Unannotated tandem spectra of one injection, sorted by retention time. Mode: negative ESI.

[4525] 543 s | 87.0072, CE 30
strong (>30%): 87.008
medium (5-30%): 51.398 71.770

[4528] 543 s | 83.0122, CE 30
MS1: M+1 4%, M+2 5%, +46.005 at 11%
strong (>30%): 55.017 83.012
medium (5-30%): 51.230 55.657 67.885 72.406

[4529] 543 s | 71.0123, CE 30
strong (>30%): 71.012
medium (5-30%): 65.255 67.691

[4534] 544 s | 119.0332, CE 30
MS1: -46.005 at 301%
strong (>30%): 59.012 71.012
medium (5-30%): 53.827 56.404 63.303 63.565 71.968

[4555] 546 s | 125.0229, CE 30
strong (>30%): 97.028 125.023
medium (5-30%): 50.057 69.033 101.138

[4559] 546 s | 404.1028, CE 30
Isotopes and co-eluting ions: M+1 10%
strong (>30%): 61.987

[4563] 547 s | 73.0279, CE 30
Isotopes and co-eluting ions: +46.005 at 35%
strong (>30%): 72.992

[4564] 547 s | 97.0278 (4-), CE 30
strong (>30%): 69.033 97.028
medium (5-30%): 78.957 202.426
weak (<5%): 75.514 88.283 106.714 122.937 179.098 192.260 277.631 320.336

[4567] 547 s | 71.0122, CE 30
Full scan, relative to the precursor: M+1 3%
strong (>30%): 71.012
medium (5-30%): 67.503

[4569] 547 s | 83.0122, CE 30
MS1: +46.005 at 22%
strong (>30%): 55.017 55.645 59.339 83.012

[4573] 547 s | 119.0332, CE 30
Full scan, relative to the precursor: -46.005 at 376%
strong (>30%): 63.757 65.996 81.882

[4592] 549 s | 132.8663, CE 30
strong (>30%): 132.866
weak (<5%): 58.077 107.871 120.873

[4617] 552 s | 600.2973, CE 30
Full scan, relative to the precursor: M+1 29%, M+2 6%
strong (>30%): 258.181
medium (5-30%): 145.097 214.191
weak (<5%): 197.122

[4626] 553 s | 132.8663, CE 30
strong (>30%): 132.866
weak (<5%): 56.446 60.043 68.972

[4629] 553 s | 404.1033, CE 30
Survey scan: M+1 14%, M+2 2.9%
strong (>30%): 61.987

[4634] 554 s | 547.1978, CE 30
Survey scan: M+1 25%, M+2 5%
strong (>30%): 131.044 161.055 205.082
medium (5-30%): 197.045

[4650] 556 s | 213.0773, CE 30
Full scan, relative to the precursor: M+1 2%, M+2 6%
strong (>30%): 213.077
medium (5-30%): 64.969 149.115
weak (<5%): 63.961 93.053 99.941 129.957 147.100

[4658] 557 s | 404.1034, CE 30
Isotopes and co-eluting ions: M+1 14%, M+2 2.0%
strong (>30%): 61.987
medium (5-30%): 198.385

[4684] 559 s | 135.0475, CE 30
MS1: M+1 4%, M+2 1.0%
strong (>30%): 91.058 135.048
medium (5-30%): 94.868 108.971 117.015

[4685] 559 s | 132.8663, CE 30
strong (>30%): 132.866
weak (<5%): 50.967 52.511 62.766 69.099 75.810 105.443

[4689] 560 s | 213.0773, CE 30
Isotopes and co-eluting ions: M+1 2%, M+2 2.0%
strong (>30%): 213.077
medium (5-30%): 64.969 147.100 149.115
weak (<5%): 63.961 136.043 142.003 146.059 176.916

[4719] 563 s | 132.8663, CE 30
strong (>30%): 132.866
medium (5-30%): 115.003
weak (<5%): 51.898 120.118

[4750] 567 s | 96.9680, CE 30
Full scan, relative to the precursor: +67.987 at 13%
strong (>30%): 78.958
medium (5-30%): 96.968

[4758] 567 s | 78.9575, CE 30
strong (>30%): 78.957

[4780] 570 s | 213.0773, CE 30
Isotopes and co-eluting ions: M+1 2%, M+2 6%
strong (>30%): 213.077
medium (5-30%): 63.961 64.969 147.099 149.115

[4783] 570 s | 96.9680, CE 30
strong (>30%): 78.957
medium (5-30%): 96.968

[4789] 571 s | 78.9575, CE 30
strong (>30%): 78.957
weak (<5%): 62.035

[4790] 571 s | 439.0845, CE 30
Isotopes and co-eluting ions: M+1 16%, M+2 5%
strong (>30%): 96.968
medium (5-30%): 78.957

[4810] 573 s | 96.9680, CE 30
strong (>30%): 78.957
medium (5-30%): 96.968

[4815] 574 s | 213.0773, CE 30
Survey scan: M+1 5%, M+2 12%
strong (>30%): 213.077
medium (5-30%): 64.969 149.115 198.231
weak (<5%): 63.075 63.961 147.100 175.062 185.995

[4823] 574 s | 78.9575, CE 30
strong (>30%): 78.957
weak (<5%): 50.241 50.337 73.459

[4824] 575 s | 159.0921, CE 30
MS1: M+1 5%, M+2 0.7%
strong (>30%): 159.092
medium (5-30%): 96.063 97.069 115.102 140.053 141.059
weak (<5%): 69.041 73.014 74.020 76.979 84.063 85.079 95.057 112.080 130.982 139.047 139.069 140.075

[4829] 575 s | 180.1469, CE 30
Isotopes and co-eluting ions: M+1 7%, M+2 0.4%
strong (>30%): 138.125
medium (5-30%): 180.147
weak (<5%): 163.120

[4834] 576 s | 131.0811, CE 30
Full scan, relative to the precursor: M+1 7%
strong (>30%): 131.081
weak (<5%): 52.924 119.067

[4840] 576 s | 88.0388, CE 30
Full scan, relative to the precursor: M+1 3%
strong (>30%): 88.039
medium (5-30%): 50.491

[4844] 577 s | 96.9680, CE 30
strong (>30%): 78.957
medium (5-30%): 96.968

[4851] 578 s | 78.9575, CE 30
strong (>30%): 78.957
weak (<5%): 67.828 77.434

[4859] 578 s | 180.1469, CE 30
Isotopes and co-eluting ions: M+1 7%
strong (>30%): 138.125
medium (5-30%): 180.147
weak (<5%): 163.120

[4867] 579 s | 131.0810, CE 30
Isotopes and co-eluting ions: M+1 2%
strong (>30%): 131.081
medium (5-30%): 54.173 62.986 63.560 80.703 88.039 119.549

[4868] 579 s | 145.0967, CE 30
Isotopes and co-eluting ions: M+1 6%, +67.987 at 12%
strong (>30%): 145.097
weak (<5%): 60.899 75.855 76.125 78.615 84.156 86.784 110.048 114.738

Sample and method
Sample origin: Homo sapiens
Acquired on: Thermo Q Exactive Plus Orbitrap
Sample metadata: time: time point 17; material: jejunum lumen supernatant; method: HILIC, negative mode; factor: Time point 17
Study: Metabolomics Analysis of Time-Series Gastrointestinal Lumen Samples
